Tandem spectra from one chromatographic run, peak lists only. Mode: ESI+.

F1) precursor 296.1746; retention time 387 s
m/z	abundance
296.176	100
177.062	94
279.235	56
95.086	56
135.116	40
285.232	40
280.238	40
97.059	37
254.161	36
115.035	36
274.184	35
277.213	34
176.148	33
205.032	33
159.006	32
195.026	32
141.964	31
221.203	31
221.108	30
224.054	30
151.147	30
261.143	29
188.087	28
171.033	26
223.049	25
287.169	24
182.948	21
221.153	21

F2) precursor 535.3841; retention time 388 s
m/z	abundance
313.272	100
387.315	95
517.374	80
535.387	56
209.011	46
518.389	46
150.083	45
419.153	44
257.241	43
101.061	41
335.126	41
131.073	38
254.139	38
367.124	38
397.194	38
255.062	36
459.042	36
188.041	36
239.241	35
279.144	35
149.079	34
397.221	34
132.071	34
133.083	34
461.132	34
250.177	33
459.273	32
307.895	31

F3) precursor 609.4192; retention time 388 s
m/z	abundance
333.193	100
239.234	34
591.416	32
187.096	31
609.416	30
149.082	29
215.064	29
333.699	27
315.285	26
169.083	26
353.183	25
367.143	24
129.064	24
461.354	24
388.308	23
131.072	22
369.302	22
314.280	21
466.119	21
371.195	21
95.092	20
132.074	20
185.006	20
334.700	20
426.331	19
583.559	19
86.958	19
474.339	19

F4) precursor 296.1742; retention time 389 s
m/z	abundance
296.174	100
177.058	40
279.078	18
140.041	14
179.070	11
237.215	11
198.064	10
178.066	10
205.038	10
223.049	10
149.013	9
159.046	9
161.003	9
182.951	8
247.080	8
207.058	7
277.221	7
279.230	7
105.065	7
131.056	7
167.829	7
191.019	7
168.051	5
107.080	3
257.257	3
277.244	3
112.993	2

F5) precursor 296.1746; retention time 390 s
m/z	abundance
296.175	100
177.060	28
168.055	14
140.038	11
159.049	10
205.035	9
171.030	7
125.033	6
261.072	5
266.143	5
131.034	5
131.000	4
277.185	4
279.217	4
279.277	4
287.165	4
97.102	4
114.095	4
279.080	4
163.030	4
281.081	4
223.046	4
141.089	4
222.127	4
129.052	4
178.059	4
179.038	4
243.050	4

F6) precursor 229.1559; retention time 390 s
m/z	abundance
227.000	100
215.113	95
152.048	92
127.117	78
163.960	75
129.052	69
186.013	68
159.011	65
151.039	62
147.059	60
189.007	55
151.162	38
210.079	35

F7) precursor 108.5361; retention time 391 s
m/z	abundance
98.013	100
87.006	93
95.011	92
99.019	91
86.004	81
97.950	35

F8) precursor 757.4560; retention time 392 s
m/z	abundance
296.175	100
325.111	60
145.049	52
163.062	42
296.685	30
297.184	28
433.351	23
721.415	18
409.141	16
575.376	14
160.056	14
332.997	14
334.991	13
459.294	13
266.980	12
624.273	12
711.934	12
177.086	11
592.388	11
368.100	11
543.114	11
85.027	11
271.023	11
709.840	11
265.281	10
276.275	10
111.083	10
483.176	10

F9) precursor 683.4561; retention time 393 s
m/z	abundance
387.315	100
665.444	98
683.449	78
313.270	65
149.111	63
375.092	61
93.074	57
279.151	57
443.419	56
649.303	54
570.930	51
143.068	50
149.081	50
129.054	47
296.173	47
227.018	46
128.067	46
666.416	46
443.330	44
301.058	43
368.283	42
111.037	39
535.667	39
613.322	39
683.458	38
295.226	37
297.049	37
353.184	37

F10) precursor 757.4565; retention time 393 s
m/z	abundance
296.176	100
163.061	93
297.174	76
325.110	54
298.173	44
326.121	42
86.031	40
145.050	39
433.352	38
296.680	37
127.038	36
721.404	34
85.035	33
354.137	28
134.092	28
289.101	28
84.912	27
298.675	27
97.027	26
384.722	25
703.989	24
349.317	24
227.024	23
409.135	22
576.380	22
671.331	22
365.146	21
544.458	20

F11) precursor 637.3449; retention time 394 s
m/z	abundance
591.345	100
353.113	69
279.073	58
205.035	44
223.051	38
361.206	38
335.107	32
577.387	31
354.112	30
575.373	29
131.004	28
592.341	27
398.236	26
355.115	25
400.187	24
437.232	23
622.887	23
361.708	23
576.375	21
95.083	21
353.169	21
336.116	20
575.480	20
205.012	19
575.733	19
354.156	18
518.756	18
578.388	18

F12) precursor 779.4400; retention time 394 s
m/z	abundance
779.448	100
617.371	49
455.332	40
315.161	28
185.035	26
633.345	23
509.143	23
763.359	22
211.056	22
525.232	22
389.101	21
575.354	21
675.778	21
352.747	21
715.992	21
434.348	20
517.262	19
321.036	18
474.733	18
297.121	18
619.375	18
500.188	17
577.389	17
760.522	17
294.935	17
348.088	17
685.222	17
776.665	17

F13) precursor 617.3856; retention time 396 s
m/z	abundance
617.388	100
595.849	8
193.984	5
301.144	5
309.288	5
276.070	5
327.120	5
435.284	5
204.017	5
345.042	5
495.818	5
582.473	4
609.303	4
323.170	4
146.048	4
591.349	4
283.268	4
479.118	3
522.207	3
614.368	3
476.776	3
477.275	3
163.058	3
614.323	3
167.037	3
532.721	3
409.981	2
326.118	2

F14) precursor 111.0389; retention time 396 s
m/z	abundance
99.011	100
88.019	50
87.005	44
97.027	44
107.022	43
100.032	41
102.035	41
89.003	39
90.938	22

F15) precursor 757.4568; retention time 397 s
m/z	abundance
325.113	100
296.678	77
145.049	74
163.058	74
296.175	57
483.175	51
617.385	41
433.354	39
297.175	39
712.172	39
127.042	38
243.062	37
168.053	35
245.047	34
458.250	34
188.038	32
393.147	32
409.148	32
449.159	32
97.025	31
353.098	31
205.035	30
247.089	29
435.346	29
593.866	29
711.228	29
375.093	29
571.243	29

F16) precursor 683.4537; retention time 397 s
m/z	abundance
617.379	100
665.448	92
314.276	54
666.452	49
647.421	49
375.098	47
129.053	47
613.320	47
517.378	37
655.137	37
649.356	36
131.068	35
369.305	34
409.691	34
623.820	33
443.333	33
220.966	32
643.849	32
248.974	31
296.183	31
665.395	31
239.236	31
261.027	31
384.724	30
614.861	29
265.167	29
387.318	28
384.219	27

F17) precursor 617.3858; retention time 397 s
m/z	abundance
617.387	100
324.189	8
614.364	7
534.149	7
615.381	7
296.676	7
214.979	6
335.103	6
321.093	6
614.882	6
265.086	6
175.118	6
440.042	6
316.178	6
163.063	5
326.294	5
216.925	5
566.842	5
474.239	5
353.113	5
351.247	4
559.403	4
606.166	4
318.228	4
263.732	4
591.340	3
610.319	3
609.283	3

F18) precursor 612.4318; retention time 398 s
m/z	abundance
163.060	100
145.050	68
127.043	50
129.055	36
85.027	31
160.970	29
227.920	28
388.321	28
433.348	27
131.072	26
208.988	25
130.064	24
223.016	24
297.049	24
189.114	24
307.006	24
372.702	24
325.109	24
609.455	23
97.027	23
315.278	23
155.080	22
299.180	22
95.098	22
289.099	22
239.234	21
339.126	21
461.343	21

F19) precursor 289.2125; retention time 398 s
m/z	abundance
132.009	100
109.101	87
179.067	83
161.063	78
279.081	76
160.066	70
133.071	68
191.052	66
127.034	62
230.129	61
239.234	61
259.116	57
265.106	56
273.233	56
165.077	55
95.081	52
229.156	49
215.020	45
232.090	45
225.980	20

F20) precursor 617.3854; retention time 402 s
m/z	abundance
617.388	100
279.084	12
140.068	12
465.685	10
244.916	10
502.338	10
501.338	9
596.670	8
326.186	8
452.333	8
455.357	8
248.805	7
384.087	7
574.113	7
442.757	7
268.086	6
459.072	6
536.288	6
593.324	6
437.242	5
269.138	5
343.202	5
370.943	5
613.339	5
277.095	5
437.906	5
370.992	5
381.287	5

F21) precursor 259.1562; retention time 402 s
m/z	abundance
259.160	100
140.040	39
131.037	17
190.105	12
205.037	12
149.045	11
217.106	10
255.030	9
172.959	9
219.209	9
204.970	8
175.026	8
243.059	7
220.202	3

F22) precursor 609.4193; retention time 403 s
m/z	abundance
145.048	100
313.270	86
591.401	75
387.310	72
131.067	66
163.059	64
388.325	59
443.334	58
593.417	58
131.091	54
444.333	53
129.058	50
164.093	50
369.290	49
145.077	47
546.943	46
127.039	45
187.092	44
239.231	42
592.099	42
149.081	41
226.111	40
609.422	39
99.046	38
517.356	38
574.432	38
149.132	37
517.381	37

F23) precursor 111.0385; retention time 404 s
m/z	abundance
79.013	100
99.013	100
96.004	97
107.018	87

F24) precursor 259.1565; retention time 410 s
m/z	abundance
259.157	100
140.041	17
205.039	11
131.038	8
149.047	8
223.049	7
131.002	4
187.026	4
140.064	3
95.089	3
145.024	3
137.131	3
173.014	3
98.972	3
138.883	2
132.007	2
224.056	2
163.031	2
219.053	2
241.132	2
251.153	2
132.042	2
167.019	2
217.033	2
109.104	2
250.159	2
169.015	2
257.325	2

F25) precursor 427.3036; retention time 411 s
m/z	abundance
427.298	100
324.326	66
259.152	59
411.298	50
341.316	47
112.858	46
263.235	46
161.134	45
131.068	45
335.195	45
321.300	44
325.331	41
322.306	37
135.114	36
205.086	34
205.123	27
324.193	26

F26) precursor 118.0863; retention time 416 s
m/z	abundance
118.086	100
106.517	17

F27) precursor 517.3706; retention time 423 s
m/z	abundance
517.373	100
149.080	63
283.269	39
131.070	36
279.139	31
173.090	30
275.925	29
370.181	28
443.338	28
97.068	27
313.272	27
509.393	26
515.451	26
205.108	25
129.054	24
87.042	24
113.057	24
297.265	24
312.179	24
425.329	24
132.991	23
275.014	23
318.172	23
416.349	23
433.238	23
327.249	22
169.073	22
311.102	22

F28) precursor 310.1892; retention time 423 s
m/z	abundance
177.059	100
310.190	92
157.022	26
169.052	23
277.118	22
140.040	20
279.074	20
263.080	20
288.194	20
292.734	18
173.983	18
187.031	18
191.046	18
205.034	17
168.051	17
188.027	15
266.039	15
173.011	14
223.049	14
278.769	13

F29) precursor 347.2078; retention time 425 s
m/z	abundance
347.206	100
205.074	34
142.856	22
214.079	22
205.933	20
149.018	20
168.053	19
216.074	19
157.124	18
131.036	18
280.082	18
205.038	17
160.013	17
307.214	16
153.052	15
223.046	12
224.057	12
158.969	11
261.069	9
279.157	6
308.062	5

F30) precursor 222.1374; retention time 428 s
m/z	abundance
222.141	100
131.000	86
205.040	78
207.075	55
161.018	54
112.028	52
187.026	51
177.051	50
111.085	48
128.989	47
121.039	46
157.017	42
206.047	41
112.987	29
149.009	21
152.151	20
183.856	18
175.026	16
122.028	8

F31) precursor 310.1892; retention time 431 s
m/z	abundance
310.190	100
177.061	33
189.136	17
261.101	17
202.054	16
159.047	16
168.053	16
178.061	15
249.059	15
305.225	15
301.179	14
193.041	12
293.187	12
175.028	12
293.092	12
222.156	11
279.081	11
284.078	11
306.070	11
271.128	10
205.041	9
177.809	5
224.060	3
128.085	2

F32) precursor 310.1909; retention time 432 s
m/z	abundance
310.190	100
177.060	30
168.055	19
85.897	11
205.037	11
301.190	9
279.075	8
205.061	8
250.146	7
303.183	7
223.064	7
207.038	6
95.087	6
149.072	6
192.023	5
98.976	5
187.023	4
286.876	4
307.769	4
177.973	4
223.045	4
264.967	3
308.331	3
263.081	3
277.099	2
175.028	2
293.092	2
307.013	1

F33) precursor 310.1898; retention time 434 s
m/z	abundance
310.191	100
177.060	50
168.054	41
205.032	28
223.049	27
279.074	27
169.067	22
272.934	21
143.001	20
145.012	20
279.998	15
301.679	15
206.038	14
293.203	13
283.890	13
169.013	12
277.211	12
210.834	11
112.989	10
229.038	10
191.019	9
255.062	7
179.102	7
136.824	5
295.738	4
237.059	4

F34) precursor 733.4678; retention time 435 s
m/z	abundance
733.468	100
699.422	10
310.281	8
169.960	8
309.282	7
376.306	7
657.359	7
349.171	7
133.083	6
279.069	6
345.153	6
544.314	6
131.070	6
729.909	6
704.875	6
97.100	6
706.850	5
394.156	5
557.355	5
242.991	5
280.081	5
475.270	5
505.756	5
616.424	5
390.200	5
511.243	5
455.297	5
387.201	5

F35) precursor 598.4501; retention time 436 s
m/z	abundance
563.416	100
341.307	89
310.189	40
564.424	35
149.080	24
223.115	23
205.107	20
353.106	17
545.394	16
341.388	15
341.179	14
129.059	13
279.077	13
313.283	13
310.694	13
168.009	13
163.063	12
168.054	12
261.072	12
581.415	12
313.343	11
119.068	11
225.806	11
303.189	11
471.362	11
131.070	10
305.155	10
342.303	10

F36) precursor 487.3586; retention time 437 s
m/z	abundance
485.343	100
487.358	81
82.015	11
410.231	10
483.121	9
279.073	8
315.302	8
374.077	8
288.174	8
146.048	8
342.168	7
133.090	7
275.954	7
305.159	7
423.020	7
286.186	7
463.358	7
450.293	7
340.331	7
449.736	7
233.069	7
477.362	6
246.019	6
310.180	6
273.986	5
324.952	5

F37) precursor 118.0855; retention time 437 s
m/z	abundance
118.086	100
118.295	7
118.122	5

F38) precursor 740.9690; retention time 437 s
m/z	abundance
740.963	100
603.407	56
309.275	55
160.106	43
733.441	42
190.121	39
229.111	38
331.185	38
133.084	32
261.131	32
339.093	32
721.193	32
527.234	31
363.195	31
175.091	30
310.276	30
419.336	29
462.084	29
113.059	28
219.120	28
459.247	28
732.957	27
370.250	26
730.469	26
279.077	26
604.400	26
738.489	25
95.050	25

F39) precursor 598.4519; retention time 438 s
m/z	abundance
415.341	100
563.413	93
342.304	91
341.301	83
529.388	83
159.102	70
318.296	63
530.380	61
545.387	61
140.066	59
309.288	58
359.202	58
310.278	55
366.218	54
131.070	50
149.082	50
310.201	50
442.502	50
292.143	49
297.049	49
310.177	48
187.092	47
265.861	46
485.182	46
564.422	46
294.055	45
221.170	44
269.106	44

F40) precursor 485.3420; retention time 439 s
m/z	abundance
483.332	100
485.348	75
99.070	20
99.043	16
482.311	16
259.863	16
305.086	16
471.362	14
290.036	13
272.029	13
387.202	12
368.191	12
299.163	11
383.802	11
149.077	11
290.985	10
319.173	10
482.885	10
279.141	9
483.060	7
477.744	7
358.878	7
483.502	7
447.089	6
401.835	6
455.073	6
183.961	5
482.658	5

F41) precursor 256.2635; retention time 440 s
m/z	abundance
256.263	100
117.962	11
234.194	9
102.092	8
232.145	8
221.236	8
191.016	6
219.100	6
185.907	6
249.097	4
97.098	2

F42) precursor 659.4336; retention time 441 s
m/z	abundance
659.435	100
375.161	7
232.218	6
134.094	5
299.057	5
648.924	5
656.894	5
268.027	5
567.307	5
301.054	4
273.188	4
446.828	4
315.924	4
529.371	4
87.039	4
627.829	4
178.122	4
294.202	4
319.132	4
619.850	4
568.316	4
354.111	4
613.304	4
657.429	4
567.354	3
310.292	3
585.298	3
168.022	3

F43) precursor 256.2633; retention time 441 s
m/z	abundance
256.264	100
121.039	26
234.127	25
133.085	25
234.763	23
102.095	17
241.021	7

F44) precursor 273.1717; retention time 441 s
m/z	abundance
149.047	100
273.169	96
140.038	65
252.955	49
269.948	49
260.161	42
255.825	38
206.041	32
220.054	32
207.058	31
205.035	29
240.161	29
256.811	29
237.065	24
189.037	23
225.063	23
140.988	21
138.925	20
271.154	19
140.092	18
257.886	12

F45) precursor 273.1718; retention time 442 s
m/z	abundance
273.171	100
140.040	56
255.167	33
237.075	29
149.047	24
80.949	18
211.988	18
233.064	15
223.043	13
140.099	8
124.986	4

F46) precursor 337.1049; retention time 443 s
m/z	abundance
337.104	100
160.051	48
166.057	42
206.084	39
257.254	38
234.069	38
105.032	36
107.966	35
314.068	35
159.052	33
185.106	32
85.097	31
121.101	28
187.026	28
335.173	24
309.131	17
335.228	15
330.672	8
82.080	4

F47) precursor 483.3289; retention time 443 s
m/z	abundance
483.330	100
481.311	5
343.231	2
111.043	2
446.358	2
162.946	1
464.155	1
149.026	1
158.971	1
345.079	1
140.036	1
120.074	1
249.144	1
368.202	1
161.129	1
179.038	1
274.181	1
308.258	1
348.878	1
447.930	1
309.145	1
228.966	1
317.279	1
435.786	1
480.821	1
379.193	1
408.063	1
223.890	1

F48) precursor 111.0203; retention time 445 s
m/z	abundance
99.012	100
89.005	97
97.008	96
98.007	83
101.009	83
101.898	83
96.010	76
88.025	63
106.015	63

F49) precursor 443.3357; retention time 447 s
m/z	abundance
443.335	100
441.313	62
131.071	44
113.059	30
241.086	28
187.096	27
102.061	24
129.061	23
284.138	23
411.319	22
188.098	21
132.076	20
239.253	20
221.232	19
109.099	19
263.238	19
181.039	17
101.057	16
358.919	16
437.739	16
297.231	14
381.271	8

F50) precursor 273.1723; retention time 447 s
m/z	abundance
273.174	100
149.046	25
140.039	23
141.047	14
207.049	14
149.018	13
205.041	11
193.162	9
216.176	9
131.002	7
149.193	7
256.273	6
262.020	5
103.021	3

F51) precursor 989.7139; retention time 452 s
m/z	abundance
529.371	100
530.369	31
987.703	24
483.330	23
655.723	22
987.593	21
986.581	19
880.687	19
321.207	17
766.251	17
784.474	16
290.046	16
660.430	16
928.207	16
941.068	15
986.744	14
985.583	14
484.334	13
698.225	13
559.159	13
663.478	13
339.078	12
158.966	12
470.131	12
611.336	12
943.985	12
966.633	12
986.675	12

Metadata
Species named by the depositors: Homo sapiens
MS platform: maXis
Method: UPLC-Q-TOF maXis positive mode
Material: personal beauty product
Project: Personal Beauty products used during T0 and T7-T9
